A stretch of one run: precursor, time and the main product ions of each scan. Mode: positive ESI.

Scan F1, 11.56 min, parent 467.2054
Abundant: 198.9651,355.0806,467.2058. Less abundant: 242.9551,311.0891. Low abundance: 89.0600,229.8933,239.1524,303.0651,332.7384,342.2698,385.1799.

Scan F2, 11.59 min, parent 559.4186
Abundant: 559.4183. Less abundant: 285.2420. Low abundance: 98.0969,172.1409,184.0320,198.9944,221.1542,224.0607,245.9096,257.1897,278.1763.

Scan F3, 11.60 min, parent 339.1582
Abundant: 142.9388,339.1568.

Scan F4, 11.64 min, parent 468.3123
Abundant: 144.0092,397.2754. Less abundant: 94.0265,468.3123.

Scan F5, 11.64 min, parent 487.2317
Abundant: 487.2322. Less abundant: 455.3503. Low abundance: 142.9388,367.2826,407.2750.

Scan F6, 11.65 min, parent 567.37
Abundant: 226.9520,277.1774,327.1602. Less abundant: 90.9767,158.9644,567.3694. Low abundance: 362.9280,371.1645,429.3214.

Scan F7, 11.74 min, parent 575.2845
Abundant: 575.2848. Less abundant: 371.1635,455.3355. Low abundance: 142.9389,439.1492,495.3265.

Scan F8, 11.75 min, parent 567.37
Abundant: 90.9767,158.9644,226.9520. Less abundant: 277.1772. Low abundance: 227.9562,294.9377,327.1613,362.9267.

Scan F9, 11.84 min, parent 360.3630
Abundant: 91.0543,360.3635. Less abundant: 268.2999.

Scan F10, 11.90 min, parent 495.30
Abundant: 495.3447. Less abundant: 495.5696.

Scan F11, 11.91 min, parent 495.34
Abundant: 495.3430. Low abundance: 270.3162,271.3201.

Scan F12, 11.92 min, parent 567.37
Abundant: 90.9768,158.9644,226.9520,277.1774. Less abundant: 327.1602,567.3682. Low abundance: 80.9481,312.2972,313.1801,362.9267.

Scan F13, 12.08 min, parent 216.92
Abundant: 80.9481. Less abundant: 90.9768. Low abundance: 107.9673.

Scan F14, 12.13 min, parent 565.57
Abundant: 282.2791,310.3101. Less abundant: 281.2949,299.3053,309.3262,327.3373,565.5687.

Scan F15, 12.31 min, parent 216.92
Abundant: 80.9481. Less abundant: 90.9768. Low abundance: 107.9671.

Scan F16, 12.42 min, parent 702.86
Abundant: 90.9768,158.9643,226.9519. Less abundant: 362.9271. Low abundance: 294.9394,430.9146.

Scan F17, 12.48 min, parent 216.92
Abundant: 80.9481. Less abundant: 90.9768. Low abundance: 107.9670.

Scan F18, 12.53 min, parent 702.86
Abundant: 90.9768,158.9644,226.9520. Less abundant: 362.9267. Low abundance: 294.9391,430.9151.

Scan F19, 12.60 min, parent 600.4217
Abundant: 342.2022,600.4213. Less abundant: 402.2217. Low abundance: 120.0037,360.2125.

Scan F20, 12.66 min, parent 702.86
Abundant: 90.9768,158.9644,226.9520. Less abundant: 362.9266. Low abundance: 294.9390,430.9163.

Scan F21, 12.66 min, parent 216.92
Abundant: 80.9481. Less abundant: 90.9768.

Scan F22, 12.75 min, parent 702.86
Abundant: 90.9768,158.9643,226.9520. Less abundant: 362.9265. Low abundance: 294.9392,430.9156.

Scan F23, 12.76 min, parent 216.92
Abundant: 80.9481. Less abundant: 90.9768.

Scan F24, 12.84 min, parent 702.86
Abundant: 158.9643,226.9520. Less abundant: 90.9768,362.9269. Low abundance: 294.9397,430.9135.

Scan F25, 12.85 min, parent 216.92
Abundant: 80.9481. Less abundant: 90.9767.

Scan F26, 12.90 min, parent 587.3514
Abundant: 311.1648,313.1805,519.2620,551.3732,587.3499. Less abundant: 347.1425. Low abundance: 97.1012,248.0199,261.1823,297.1586,451.2444.

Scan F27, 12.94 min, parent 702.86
Abundant: 90.9768,158.9644,226.9520. Less abundant: 362.9270. Low abundance: 294.9385,430.9148.

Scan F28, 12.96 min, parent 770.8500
Abundant: 90.9768,158.9644,226.9520. Less abundant: 362.9270,430.9140. Low abundance: 294.9390.

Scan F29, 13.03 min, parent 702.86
Abundant: 90.9768,158.9644,226.9520. Less abundant: 362.9270. Low abundance: 294.9389,430.9138.

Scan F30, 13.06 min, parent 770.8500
Abundant: 90.9768,158.9644,226.9520. Less abundant: 362.9269,430.9131. Low abundance: 294.9390.

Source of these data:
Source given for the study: Pseudonitzschia
Acquired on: Q-Exactive
Study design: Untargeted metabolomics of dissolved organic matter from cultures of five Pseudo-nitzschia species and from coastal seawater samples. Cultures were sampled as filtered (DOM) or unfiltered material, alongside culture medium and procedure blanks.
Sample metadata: extract: unfiltered; setting: coastal seawater site; material: coastal seawater dissolved organic matter
Data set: Pseudonitzschia Metabolomes
Repository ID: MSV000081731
